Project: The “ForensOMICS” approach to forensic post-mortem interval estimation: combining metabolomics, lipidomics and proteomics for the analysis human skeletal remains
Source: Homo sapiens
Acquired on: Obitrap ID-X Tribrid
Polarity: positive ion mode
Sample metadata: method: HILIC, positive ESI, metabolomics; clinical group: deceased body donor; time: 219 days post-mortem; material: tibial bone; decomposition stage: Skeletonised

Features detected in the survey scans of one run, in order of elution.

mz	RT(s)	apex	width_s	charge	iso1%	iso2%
225.1228	414	5.4e4	7	-	-	-
612.7595	414	5.3e4	11	-	-	-
112.0865	414	5.3e4	6	-	-	-
103.0862	414	5.1e4	56	-	-	-
514.3890	414	5.1e4	13	-	-	-
553.3535	414	4.9e4	7	-	-	-
535.8366	414	4.9e4	25	-	-	-
214.1544	414	4.6e4	3	-	-	-
518.3154	414	4.4e4	11	-	-	-
143.1175	414	4.2e4	6	-	-	-
392.3734	414	3.9e4	4	-	-	-
666.9207	414	3.8e4	15	-	-	-
349.1828	415	6.1e4	6	-	-	-
718.0231	415	4.9e4	15	-	-	-
200.1024	415	4.6e4	4	-	-	-
393.2094	415	4.4e4	5	-	-	-
453.8442	415	4.0e4	4	-	-	-
132.1015	415	4.7e4	11	-	-	-
588.7215	416	4.4e4	27	-	-	-
570.7111	416	3.1e5	31	-	-	-
154.0970	416	1.0e5	6	-	-	-
453.3429	416	8.7e4	6	-	-	-
690.9944	416	6.6e4	4	-	-	-
534.3867	416	6.4e4	12	-	-	-
466.4092	416	5.1e4	26	-	-	-
597.7495	416	5.1e4	9	-	-	-
157.1080	416	4.5e4	3	-	-	-
804.4885	416	4.3e4	12	-	-	-
767.4843	416	4.2e4	8	-	-	-
519.0409	416	4.1e4	6	-	-	-
512.8210	418	2.9e5	14	1	19	-
489.8056	418	2.6e5	16	-	-	-
488.8212	418	8.3e4	16	-	-	-
468.8151	418	7.2e4	6	-	-	-
451.8136	418	7.1e4	9	-	-	-
673.9963	418	4.6e4	4	-	-	-
521.7712	418	2.4e5	41	-	-	-
469.7993	418	2.4e5	11	-	-	-
451.7891	418	1.4e5	7	1	35	-
186.9804	418	1.3e5	40	-	-	-
189.0653	418	1.1e5	5	-	-	-
429.8091	418	8.1e4	6	-	-	-
624.9555	418	7.3e4	3	-	-	-
288.1658	418	6.6e4	4	-	-	-
490.8188	418	5.8e4	6	-	-	-
568.7351	418	5.7e4	20	-	-	-
527.7143	418	5.7e4	6	-	-	-
519.7760	418	5.6e4	15	-	-	-
445.7891	418	5.3e4	10	-	-	-
430.7932	418	5.3e4	16	-	-	-
644.9075	418	4.8e4	9	-	-	-
554.3919	418	4.6e4	11	-	-	-
171.1123	418	4.4e4	12	-	-	-
342.2117	418	4.2e4	17	-	-	-
571.7543	418	4.1e4	3	-	-	-
754.9734	418	3.9e4	4	-	-	-
140.9588	418	3.8e4	4	-	-	-
133.0855	418	3.8e4	75	-	-	-
427.8137	419	1.9e5	6	-	-	-
544.7937	419	3.9e4	2	-	-	-
495.7944	419	3.7e4	8	-	-	-
410.7874	419	2.9e5	7	1	9	38
428.7976	419	1.3e5	7	-	-	-
487.8100	419	5.6e4	9	-	-	-
641.0716	419	4.4e4	11	-	-	-
112.0501	420	1.5e5	6	-	-	-
173.4622	420	1.1e5	5	-	-	-
740.0366	420	5.6e4	5	-	-	-
783.5602	420	4.8e4	20	-	-	-
474.2897	420	4.2e4	42	-	-	-
666.1290	420	4.0e4	8	-	-	-
114.0909	420	3.9e4	42	-	-	-
149.0705	420	3.9e4	9	-	-	-
227.1748	420	3.7e4	21	-	-	-
132.1127	421	1.0e5	5	-	-	-
221.0915	421	9.1e4	5	-	-	-
718.0231	421	4.5e4	12	-	-	-
197.1391	422	2.0e5	6	-	-	-
240.1801	422	7.6e4	11	-	-	-
146.1171	422	1.4e5	6	-	-	-
696.0099	422	5.3e4	5	-	-	-
688.9331	422	5.0e4	8	-	-	-
637.1133	422	4.1e4	26	-	-	-
651.9841	422	3.8e4	16	-	-	-
155.0811	423	1.8e5	8	-	-	-
510.8255	423	7.3e4	17	-	-	-
571.7132	423	6.4e4	20	-	-	-
230.1129	423	6.3e4	5	-	-	-
640.7373	423	5.9e4	13	-	-	-
735.0207	423	4.1e4	3	-	-	-
171.1235	423	9.2e4	8	-	-	-
144.0763	424	6.3e4	5	-	-	-
173.4599	425	7.7e4	4	-	-	-
607.7622	425	5.3e4	10	-	-	-
572.9322	425	4.8e4	18	-	-	-
655.0781	425	3.9e4	5	-	-	-
585.7421	425	3.8e4	5	-	-	-
172.1075	426	5.8e4	7	-	-	-
115.0862	427	2.9e5	5	-	-	-
138.0545	427	3.9e4	5	-	-	-
